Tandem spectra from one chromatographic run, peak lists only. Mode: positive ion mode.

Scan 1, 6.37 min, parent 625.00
> 50 %: [149.0237,395.0737]
15–50 %: [121.0286,207.0657,396.0771,410.2691]
4–15 %: [150.0274,151.0325,211.1123,355.0811,396.2563,411.0380,411.2720,439.2320]
≤ 4 %: [65.0387,114.0918,208.0690,229.0481,278.1903,297.0397,312.1966,313.1823,355.1526,364.2641,395.2748,397.0791,440.2340,568.2377]

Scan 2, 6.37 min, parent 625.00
> 50 %: [149.0237,395.0738]
15–50 %: [121.0288,207.0657,211.1120,396.0775,410.2691]
4–15 %: [114.0918,150.0270,151.0327,355.0816,355.1520,396.2561,411.0395,411.2728,439.2319]
≤ 4 %: [65.0386,204.9810,229.0479,278.1907,297.0400,313.1821,324.2335,353.1728,395.2750,417.0559,568.2387,603.9251]

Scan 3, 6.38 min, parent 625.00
> 50 %: [149.0236,395.0736]
15–50 %: [121.0288,151.0329,207.0656,211.1120,396.0774,410.2694]
4–15 %: [114.0916,150.0273,204.9812,212.1156,229.0478,233.1114,313.1800,324.2324,353.1724,355.0815,355.1519,378.2809,411.0394,411.2720,417.0567,439.2309,543.3429,568.2383,603.9252,607.3295]

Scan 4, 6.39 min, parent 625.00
> 50 %: [149.0237,211.1121,395.0737]
15–50 %: [114.0917,121.0287,151.0333,207.0658,353.1724,355.1523,410.2691,543.3433,568.2374]
4–15 %: [112.1127,150.0276,204.9810,212.1150,222.1287,233.1117,313.1802,324.2328,374.2480,396.0769,411.0399,417.0559,479.3260,493.1684,603.9234,607.3313]

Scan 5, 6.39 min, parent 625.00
> 50 %: [149.0237,211.1117]
15–50 %: [112.1121,114.0918,121.0287,151.0330,207.0663,212.1150,222.1284,313.1797,324.2331,335.1632,353.1724,355.1524,374.2480,394.2383,395.0738,410.2686,441.2092,455.2252,479.3268,543.3423,568.2383,606.4092]
4–15 %: [227.1069,493.1684,603.9244,607.3304]

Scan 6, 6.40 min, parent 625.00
> 50 %: [211.1120,441.2100]
15–50 %: [112.1123,114.0916,149.0237,151.0328,207.0665,212.1150,313.1809,335.1632,353.1723,374.2473,394.2385,410.2692,442.2140,455.2249,479.3267,493.1686,568.2384,606.4087]
4–15 %: [222.1285,227.1063,253.1221,324.2330,351.1577,359.2235,563.3483,603.9232]

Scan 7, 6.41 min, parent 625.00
> 50 %: [211.1118,441.2096]
15–50 %: [114.0918,149.0237,351.1577,353.1729,374.2476,394.2382,442.2137,455.2254,493.1685]
4–15 %: [112.1123,165.0703,207.0665,212.1151,227.1081,236.1445,253.1234,265.1090,313.1802,324.2325,335.1643,354.1768,359.2231,479.3277,563.3479,568.2388,606.4083]

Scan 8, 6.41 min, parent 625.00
> 50 %: [211.1120,353.1723,441.2097]
15–50 %: [114.0918,351.1577,374.2479,442.2131,493.1685]
4–15 %: [112.1128,149.0238,152.0626,165.0707,189.0909,201.1129,207.0666,212.1155,227.1073,253.1232,265.1086,265.1587,283.1700,313.1799,324.2330,354.1763,359.2234,394.2381,455.2246,521.3311]

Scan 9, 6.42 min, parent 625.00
> 50 %: [211.1121,353.1726,441.2100]
15–50 %: [114.0920,351.1574,354.1762,493.1693]
4–15 %: [112.1126,115.0548,128.0620,149.0241,152.0625,153.0700,165.0700,189.0903,197.0965,207.0672,212.1156,227.1084,253.1226,265.1086,265.1595,283.1705,313.1806,374.2486,423.2639,442.2137,521.3306]

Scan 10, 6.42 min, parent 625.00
> 50 %: [211.1123,353.1728]
15–50 %: [351.1574,354.1765,366.2432,423.2645,441.2101]
4–15 %: [114.0919,128.0632,152.0625,153.0693,165.0706,189.0905,197.0962,207.0678,212.1153,253.1231,265.1090,265.1594,283.1696,295.1697,313.1805,352.1613,367.2455,442.2139,493.1683,521.3320,601.3205]

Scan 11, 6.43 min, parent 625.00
> 50 %: [211.1124,353.1724,366.2430]
15–50 %: [351.1569,354.1765,367.2463,423.2641]
4–15 %: [114.0916,128.0623,152.0620,153.0694,165.0708,189.0902,197.0964,212.1157,223.1120,253.1220,265.1599,280.2062,283.1698,313.1805,352.1607,424.2679,441.2096,493.1687,521.3306,549.3326,601.3199]

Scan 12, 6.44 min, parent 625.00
> 50 %: [211.1122,353.1724,366.2427]
15–50 %: [351.1572,354.1759,367.2464,423.2639,601.3190]
4–15 %: [114.0917,152.0616,153.0693,165.0697,189.0907,196.0888,197.0964,212.1156,253.1232,265.1590,271.1336,280.1446,280.2068,283.1695,312.1962,313.1817,424.2673,521.3304,549.3317,602.3220]

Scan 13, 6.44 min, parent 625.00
> 50 %: [211.1122,353.1726,366.2431]
15–50 %: [367.2465,601.3196]
4–15 %: [114.0918,152.0620,153.0697,165.0699,189.0912,196.0888,197.0959,212.1153,253.1233,265.1605,271.1335,280.1446,280.2067,281.1509,312.1957,313.1816,351.1573,354.1761,423.2638,468.3105,521.3309,549.3326,602.3237]

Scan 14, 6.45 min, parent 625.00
> 50 %: [211.1122,353.1726,366.2429]
15–50 %: [212.1156,367.2463,601.3198]
4–15 %: [114.0918,149.0240,152.0623,153.0699,165.0700,196.0886,197.0957,225.1278,253.1228,271.1332,280.1447,280.2057,281.1504,312.1960,313.1830,351.1583,354.1757,423.2637,521.3314,602.3230]
≤ 4 %: [207.0669,565.3562]

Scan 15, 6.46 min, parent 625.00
> 50 %: [211.1123,353.1728]
15–50 %: [212.1155,253.1235,366.2433]
4–15 %: [114.0919,149.0236,152.0622,153.0696,165.0704,196.0886,225.1281,271.1332,280.1447,280.2063,281.1518,311.1996,312.1978,313.1824,354.1760,367.2465,523.3533,601.3199]
≤ 4 %: [112.1124,197.0957,207.0671,521.3314,565.3573]

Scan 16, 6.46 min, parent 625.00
> 50 %: [211.1122,353.1729]
15–50 %: [212.1156,253.1234,366.2432,523.3536]
4–15 %: [112.1124,114.0918,149.0240,152.0621,153.0702,165.0704,196.0887,207.0663,225.1274,271.1336,280.1448,281.1515,299.2013,311.2010,312.1987,313.1819,354.1757,396.2904,483.2361,524.2120,524.3571,601.3205]

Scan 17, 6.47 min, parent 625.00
> 50 %: [211.1124,353.1727,523.3536]
15–50 %: [114.0919,212.1151,253.1230,299.2007,311.2005,312.1983,396.2899,483.2362,524.3571]
4–15 %: [112.1124,149.0236,152.0619,165.0703,196.0886,207.0666,225.1270,271.1334,280.1447,281.1913,313.1833,354.1763,366.2426,524.2122,565.3582,571.1791]

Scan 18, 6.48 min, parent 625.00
> 50 %: [211.1120,483.2361,523.3532]
15–50 %: [114.0920,149.0236,212.1159,281.1906,299.2017,311.2009,312.1987,313.1844,353.1723,396.2902,524.2125,524.3566,571.1788]
4–15 %: [112.1121,152.0620,165.0703,207.0672,225.1275,253.1242,300.2044,351.1596,397.2993,484.2392,565.3564,603.9250]

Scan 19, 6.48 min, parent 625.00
> 50 %: [211.1122,299.2010,312.1971,483.2358,523.3532]
15–50 %: [112.1124,114.0918,149.0241,152.0626,207.0662,212.1160,281.1919,311.2007,313.1852,324.2328,329.1370,353.1723,378.2807,396.2902,397.3009,520.3729,524.2127,524.3572,531.3218,571.1788]
4–15 %: [341.1728,408.2548,484.2397]

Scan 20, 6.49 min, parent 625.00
> 50 %: [211.1125,312.1967,329.1372,523.3535,531.3220]
15–50 %: [112.1125,114.0918,128.0627,149.0242,152.0624,207.0667,208.1128,281.1906,299.2009,313.1889,324.2324,341.1719,378.2791,394.2762,396.2904,408.2549,455.2256,483.2360,520.3718,524.2114,524.3572,532.3256,571.1784]

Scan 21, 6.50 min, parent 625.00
> 50 %: [211.1115,312.1959,329.1366,531.3215]
15–50 %: [112.1126,114.0916,149.0236,207.0662,299.1998,313.1898,324.2325,341.1724,378.2794,408.2542,455.2253,463.2945,520.3720,523.3533,524.2117,532.3245]
4–15 %: [128.0628,152.0626,208.1124,351.1568,364.2625,394.2751,483.2353,485.2001]

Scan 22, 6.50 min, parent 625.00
> 50 %: [211.1123,312.1961,329.1367,531.3221]
15–50 %: [114.0915,149.0235,207.0662,313.1902,324.2334,351.1573,408.2545,439.0997,455.2253,463.2944,520.3719,532.3259]
4–15 %: [128.0629,152.0625,153.0697,265.1082,330.1403,337.1769,341.0654,341.1715,364.2635,410.2691,461.1420,524.2121]

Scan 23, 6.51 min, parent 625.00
> 50 %: [211.1120,312.1960,329.1366,531.3218]
15–50 %: [114.0917,149.0236,207.0661,265.1076,279.1756,313.1050,313.1873,337.1777,341.0656,351.1572,364.2630,408.2536,410.2690,439.0998,455.2249,461.1424,463.2945,520.3727,532.3252]
4–15 %: [152.0620,193.0503,197.0958,297.0403,453.0800]

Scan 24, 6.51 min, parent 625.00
> 50 %: [149.0238,211.1120,329.1364,351.1568,531.3218]
15–50 %: [105.0337,114.0915,152.0620,153.0695,197.0960,207.0661,212.1154,265.1078,279.1747,312.1961,313.1053,313.1832,330.1403,337.1779,341.0660,396.2901,408.2537,410.2678,439.1000,455.2252,461.1422,463.2948,532.3246]

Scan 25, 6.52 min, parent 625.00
> 50 %: [149.0239,211.1119,329.1370]
15–50 %: [91.0545,105.0343,114.0919,128.0626,152.0625,153.0698,197.0963,207.0662,265.1079,279.1748,312.1959,313.1057,313.1824,330.1407,337.1773,341.0661,351.1573,396.2903,397.2984,408.2540,439.1004,461.1420,531.3221]
4–15 %: [115.0549,212.1160]

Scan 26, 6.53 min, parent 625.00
> 50 %: [149.0235,211.1119,329.1365,396.2893]
15–50 %: [91.0544,105.0338,114.0916,115.0550,128.0629,152.0628,165.0697,207.0659,212.1147,227.1057,229.0475,265.1080,279.1748,313.1054,313.1815,330.1404,337.1781,351.1567,397.2985,408.2544,461.1419,520.3724,531.3200]
4–15 %: [315.1965]

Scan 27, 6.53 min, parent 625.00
> 50 %: [114.0914,149.0234,207.0657,211.1117,329.1369,461.1420]
15–50 %: [91.0544,105.0339,152.0624,212.1147,227.1068,229.0477,265.1082,280.2055,313.1053,313.1816,337.1768,396.2902,397.3011,453.1157,520.3717,571.1810]
4–15 %: [100.1128,112.1126,165.0701,295.1700,521.3741,565.3540]

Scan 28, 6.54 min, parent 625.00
> 50 %: [149.0235,207.0658,211.1116,265.1072,461.1414]
15–50 %: [114.0915,212.1160,227.1060,229.0475,280.2063,295.1707,313.1045,313.1808,329.1366,396.2893,397.3024,453.1148,462.1452,520.3712,521.3759,571.1802]
4–15 %: [100.1123,105.0333,112.1125,152.0622,165.0705,565.3539,609.3835]

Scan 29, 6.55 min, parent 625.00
> 50 %: [149.0239,207.0657,211.1120,265.1078,461.1417]
15–50 %: [114.0917,197.0959,212.1154,227.1069,229.0484,280.2064,295.1701,313.1806,453.1166,462.1455,520.3712]
4–15 %: [100.1124,152.0622,165.0708,225.0922,279.0935,285.1848,313.1057,335.1620,353.1726,380.2578,397.3037,565.3561]

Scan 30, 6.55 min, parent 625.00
> 50 %: [211.1120,265.1078,380.2584,461.1418]
15–50 %: [114.0916,149.0235,197.0963,207.0658,212.1151,225.0918,229.0476,280.2059,285.1855,295.1697,313.1803,353.1728,381.2611,453.1156,462.1452]
4–15 %: [112.1128,152.0625,153.0694,196.0891,335.1624,354.1757,357.1677,520.3711,565.3563]

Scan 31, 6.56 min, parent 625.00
> 50 %: [380.2584]
15–50 %: [197.0965,211.1121,225.0916,285.1851,313.1801,353.1724,381.2617,461.1419]
4–15 %: [114.0916,149.0235,198.1007,207.0658,212.1155,265.1076,280.2060,295.1691,352.2276,354.1760,357.1673,462.1449]
≤ 4 %: [152.0617,153.0693,229.0489,286.1882,314.1834,380.4560,382.2644]

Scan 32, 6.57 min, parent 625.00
> 50 %: [380.2592]
15–50 %: [197.0965,211.1122,225.0914,280.2064,285.1853,313.1801,353.1725,357.1675,381.2612]
4–15 %: [114.0917,149.0235,152.0621,198.1000,207.0661,226.0948,265.1079,286.1884,295.1696,352.2272,354.1755,369.1662,461.1420]
≤ 4 %: [153.0688,215.0712,267.1745,281.2091,314.1835]

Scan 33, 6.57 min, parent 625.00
> 50 %: [380.2585]
15–50 %: [381.2619]
4–15 %: [197.0963,211.1121,225.0916,280.2065,285.1854,313.1806,353.1725,357.1674,461.1423]
≤ 4 %: [114.0918,149.0237,152.0621,198.1003,207.0660,215.0709,226.0952,265.1078,281.2093,286.1887,295.1688,314.1834,329.1747,352.2271,354.1762,369.1655,382.2657]

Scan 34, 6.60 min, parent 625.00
> 50 %: [380.2589]
15–50 %: [381.2621,620.4249]
4–15 %: [114.0917,207.0658,265.1076,280.2063,369.1673,402.3369,461.1423,598.4423,621.4276]
≤ 4 %: [149.0238,172.1702,197.0965,211.1119,215.0715,281.2083,312.1956,329.1758,353.1734,373.2194,380.4563,382.2643,397.3072,416.3167,462.1464,521.3373]

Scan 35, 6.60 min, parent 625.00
> 50 %: [380.2586]
15–50 %: [114.0919,265.1078,312.1961,381.2617,461.1415,521.3376,620.4246]
4–15 %: [149.0240,207.0657,211.1123,266.2104,280.2070,313.1924,369.1672,373.2198,382.2595,394.2736,397.3064,402.3355,416.3156,462.1456,522.3404,598.4424,621.4270]
≤ 4 %: [100.1131,215.0719,599.4443]

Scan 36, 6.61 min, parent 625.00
> 50 %: [521.3372]
15–50 %: [114.0918,207.0658,265.1080,312.1960,380.2587,461.1414,522.3403,620.4240]
4–15 %: [100.1121,112.1124,149.0236,211.1116,266.2099,280.2070,282.2237,313.1954,369.1676,373.2202,381.2611,382.2384,394.2741,397.3065,416.3158,462.1455,523.3432,598.4426,621.4268]

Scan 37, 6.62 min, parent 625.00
> 50 %: [521.3375]
15–50 %: [312.1960,461.1421,522.3409,620.4249]
4–15 %: [114.0918,149.0237,207.0659,211.1116,265.1081,280.2058,282.2224,313.1968,373.2208,380.2587,382.2386,394.2737,397.3075,523.3427,621.4271]
≤ 4 %: [100.1127,196.1698,252.1753,266.2107,376.2630,462.1464,483.1251,598.4436]

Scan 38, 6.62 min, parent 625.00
> 50 %: [521.3376]
15–50 %: [312.1963,522.3406,620.4245]
4–15 %: [114.0917,149.0238,207.0659,211.1118,265.1080,280.2056,282.2213,313.1973,373.2218,376.2640,380.2597,394.2736,397.3068,461.1426,523.3445,598.4421,621.4269]
≤ 4 %: [112.1125,201.0476,229.0480,361.2391,369.1667,483.1265,604.4139]

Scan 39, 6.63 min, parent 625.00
> 50 %: [312.1960,521.3373,620.4246]
15–50 %: [114.0917,280.2049,313.1977,522.3401,621.4271]
4–15 %: [100.1126,112.1120,149.0239,207.0659,208.1124,211.1114,265.1076,280.1676,281.2080,324.2322,369.1675,373.2196,376.2638,394.2748,397.3066,461.1417,483.1261,523.3425,598.4424,622.4288]

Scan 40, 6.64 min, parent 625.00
> 50 %: [280.2061,312.1961]
15–50 %: [281.2092,313.1989,521.3375,620.4241]
4–15 %: [114.0915,194.0969,208.1123,265.1825,280.1661,397.3067,461.1417,507.3404,522.3408,598.4424,621.4274]
≤ 4 %: [149.0238,191.0732,192.0813,207.0652,209.1190,211.1109,265.1072,282.2142,312.3751,324.2325,622.4293]

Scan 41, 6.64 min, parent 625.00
> 50 %: [280.2063,312.1966]
15–50 %: [194.0965,265.1825,281.2096,313.2007,620.4243]
4–15 %: [114.0914,191.0733,192.0808,193.0886,195.1024,196.1116,208.1121,209.1191,266.1923,280.1652,507.3402,521.3383,621.4283]
≤ 4 %: [180.0812,190.0655,211.1097,378.2805,397.3065,461.1418,508.3427,598.4423]

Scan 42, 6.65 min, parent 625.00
> 50 %: [280.2064]
15–50 %: [281.2097,312.1959]
4–15 %: [191.0733,194.0966,265.1827,313.1993]
≤ 4 %: [114.0916,167.0738,180.0809,190.0653,192.0806,193.0882,195.1024,196.1117,208.1124,209.1189,250.1590,264.1748,266.1884,282.2140,378.2799,507.3408,620.4241]

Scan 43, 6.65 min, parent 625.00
> 50 %: [280.2061]
15–50 %: [281.2096,312.1960]
4–15 %: [194.0966,265.1830,313.1987]
≤ 4 %: [190.0656,191.0733,192.0803,193.0882,195.1028,196.1116,208.1124,209.1195,266.1918,282.2129,407.1110]

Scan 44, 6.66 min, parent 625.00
> 50 %: [280.2064]
15–50 %: [281.2100,312.1965]
4–15 %: [265.1826,313.1992]
≤ 4 %: [191.0733,192.0806,193.0888,194.0967,195.1029,208.1123,266.1911,282.2134,407.1110]

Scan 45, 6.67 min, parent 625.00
> 50 %: [280.2064]
15–50 %: [281.2094,312.1962]
4–15 %: [313.1979,407.1110]
≤ 4 %: [191.0736,192.0812,194.0968,208.1127,220.9730,265.1828,282.2134]

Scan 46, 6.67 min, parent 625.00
> 50 %: [280.2064]
15–50 %: [281.2099,312.1963]
4–15 %: [313.1968,407.1113]
≤ 4 %: [114.0917,191.0743,192.0811,193.0906,194.0970,202.9623,208.1125,211.1119,220.9731,242.9548,265.1824,282.2122,303.0516,325.0331,385.1299,401.0963,408.1144,423.0851,434.9209,557.2208]

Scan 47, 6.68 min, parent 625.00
> 50 %: [280.2063,407.1114]
15–50 %: [114.0921,211.1118,220.9731,240.2330,281.2092,312.1965,313.1900,325.0332,385.1310,401.0961,408.1145,557.2206]
4–15 %: [194.0981,201.0473,202.9619,242.9554,303.0512,315.1958,319.0174,409.1115,423.0853,434.9214,447.2935,461.2545,516.9998,537.3702]

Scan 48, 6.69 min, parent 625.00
> 50 %: [407.1114]
15–50 %: [114.0921,211.1119,220.9732,280.2067,312.1967,325.0332,385.1303,401.0961,408.1149,447.2927,557.2204]
4–15 %: [201.0474,202.9622,240.2331,242.9550,279.0935,281.2076,299.2011,303.0516,306.2222,310.1800,313.1847,315.1956,319.0174,423.0852,434.9211,461.2544]

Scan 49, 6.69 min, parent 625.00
> 50 %: [407.1118]
15–50 %: [114.0921,211.1125,220.9731,280.2067,306.2224,325.0334,385.1305,401.0956,408.1149,447.2937,557.2209]
4–15 %: [201.0469,202.9621,214.0993,240.2331,242.9547,279.0936,294.1856,303.0517,310.1805,312.1973,313.1834,315.1954,319.0169,423.0851,434.9214,461.2545]

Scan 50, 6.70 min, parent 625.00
> 50 %: [407.1113]
15–50 %: [114.0919,211.1118,220.9728,280.2065,306.2223,325.0334,385.1301,401.0959,408.1141,447.2936]
4–15 %: [189.0898,201.0477,202.9628,214.0992,242.9546,279.0941,294.1857,303.0519,307.2249,313.1810,319.0166,353.1738,400.3215,423.0854,434.9200,461.2545,557.2208]

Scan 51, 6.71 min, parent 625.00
> 50 %: [306.2224,407.1117,447.2938]
15–50 %: [114.0919,189.0912,211.1124,220.9731,265.1603,280.2065,294.1861,325.0334,353.1732,400.3213,401.0952,408.1151]
4–15 %: [128.0627,242.9549,279.0942,283.1702,295.1747,307.2259,313.1815,319.0168,385.1305,423.0861,434.9218,448.2969,461.2551]

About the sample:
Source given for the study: cover crops
Setting: hydroponic
Material: root exudate
Method: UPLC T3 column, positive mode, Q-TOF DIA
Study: CoverCrop RootExudates LCMS/MS DIA
